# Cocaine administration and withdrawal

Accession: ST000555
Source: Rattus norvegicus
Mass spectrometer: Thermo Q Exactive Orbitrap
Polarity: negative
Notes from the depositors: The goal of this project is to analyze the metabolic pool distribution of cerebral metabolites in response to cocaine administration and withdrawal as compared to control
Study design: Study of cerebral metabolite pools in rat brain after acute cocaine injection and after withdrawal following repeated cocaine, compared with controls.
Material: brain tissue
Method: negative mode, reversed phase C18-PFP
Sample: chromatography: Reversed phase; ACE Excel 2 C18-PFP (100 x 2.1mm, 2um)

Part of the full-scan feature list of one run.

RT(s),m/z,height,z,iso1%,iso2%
247,593.0,9.7e3,-,-,-
247,401.3,6.9e3,-,-,-
247,274.2,2.6e4,1,31,-
247,839.5,1.5e4,1,23,-
248,442.3,1.8e4,-,-,-
248,679.7,1.6e4,-,-,-
248,141.1,1.5e4,1,19,-
248,879.6,1.4e4,-,-,-
248,544.3,9.9e3,1,33,-
248,782.4,8.4e3,1,43,-
248,930.7,6.1e3,-,-,-
248,906.5,4.3e4,-,-,-
248,594.3,4.1e4,1,29,-
248,296.6,3.1e4,1,34,-
248,819.1,2.4e4,-,-,-
248,869.8,2.1e4,1,57,18
248,629.1,1.6e4,-,-,-
248,616.3,1.2e4,1,50,13
248,700.5,1.2e4,-,-,-
248,655.2,1.1e4,1,32,-
248,294.2,9.2e3,-,-,-
249,870.2,4.0e4,-,-,-
249,819.7,1.3e4,-,-,-
249,127.1,1.0e4,-,-,-
249,696.0,8.0e3,-,-,-
249,681.6,7.1e3,-,-,-
249,197.1,6.8e3,-,-,-
249,768.5,1.2e4,1,26,-
250,950.0,1.0e4,1,29,25
250,443.5,8.1e3,-,-,-
250,250.4,8.0e3,-,-,-
250,549.7,7.8e3,-,-,-
250,712.5,7.0e3,-,-,-
250,273.0,6.4e3,-,-,-
251,466.3,1.4e4,1,32,-
251,502.2,1.1e4,1,39,23
251,589.4,1.1e4,1,41,-
251,484.3,6.3e3,-,-,-
251,791.3,2.7e4,1,41,-
251,250.8,1.7e4,-,-,-
251,314.2,8.5e3,-,-,-
251,528.3,7.0e3,1,44,-
252,413.3,6.1e3,-,-,-
252,257.2,8.9e3,-,-,-
253,471.4,3.5e4,1,42,9
253,385.2,1.3e4,1,23,23
253,493.3,1.1e4,1,28,-
253,949.9,9.0e3,-,-,-
253,468.3,8.5e3,1,48,-
254,307.2,6.3e3,-,-,-
254,653.6,1.9e4,1,21,-
254,886.8,1.1e4,1,23,-
254,436.3,6.5e3,-,-,-
255,414.3,4.3e4,1,31,-
256,431.3,9.6e3,-,-,-
257,281.2,1.8e4,1,24,-
257,357.3,7.1e3,-,-,-
257,434.2,6.1e3,-,-,-
258,549.4,3.4e4,1,39,14
258,250.5,7.9e3,-,-,-
258,274.3,7.2e3,-,-,-
258,571.3,6.5e3,1,39,-
259,471.3,1.2e4,-,-,-
259,502.3,8.0e3,-,-,-
259,472.4,6.6e3,-,-,-
260,487.3,1.3e4,-,-,-
260,314.1,1.1e4,-,-,-
260,397.3,7.6e3,1,42,-
261,410.3,2.0e4,1,30,-
261,423.3,1.8e4,1,34,-
261,414.3,1.3e4,-,-,-
261,944.3,1.2e4,-,-,-
262,745.0,2.5e4,1,22,-
262,252.1,1.3e4,-,-,-
262,351.2,1.1e4,1,30,-
262,227.2,8.6e3,-,-,-
262,345.2,6.2e3,-,-,-
262,226.1,1.6e4,-,-,-
262,242.2,1.2e4,-,-,-
263,229.1,1.2e4,-,-,-
263,206.2,1.0e4,-,-,-
263,436.3,6.6e3,-,-,-
264,142.1,3.9e4,-,-,-
264,307.2,3.1e4,1,16,-
264,391.0,1.4e4,1,23,-
264,413.2,1.1e4,-,-,-
264,313.0,7.6e3,-,-,-
264,312.6,7.9e3,-,-,-
265,331.2,2.7e4,1,30,-
265,370.5,6.0e3,-,-,-
265,297.3,1.4e4,1,27,-
266,955.2,2.1e4,-,-,-
266,311.3,6.9e3,-,-,-
266,970.8,1.3e4,-,-,-
267,304.2,1.6e4,1,20,-
267,187.1,1.6e4,-,-,-
267,808.9,1.3e4,-,-,-
267,188.2,9.1e3,-,-,-
267,971.2,7.4e3,-,-,-
267,189.1,6.3e3,-,-,-
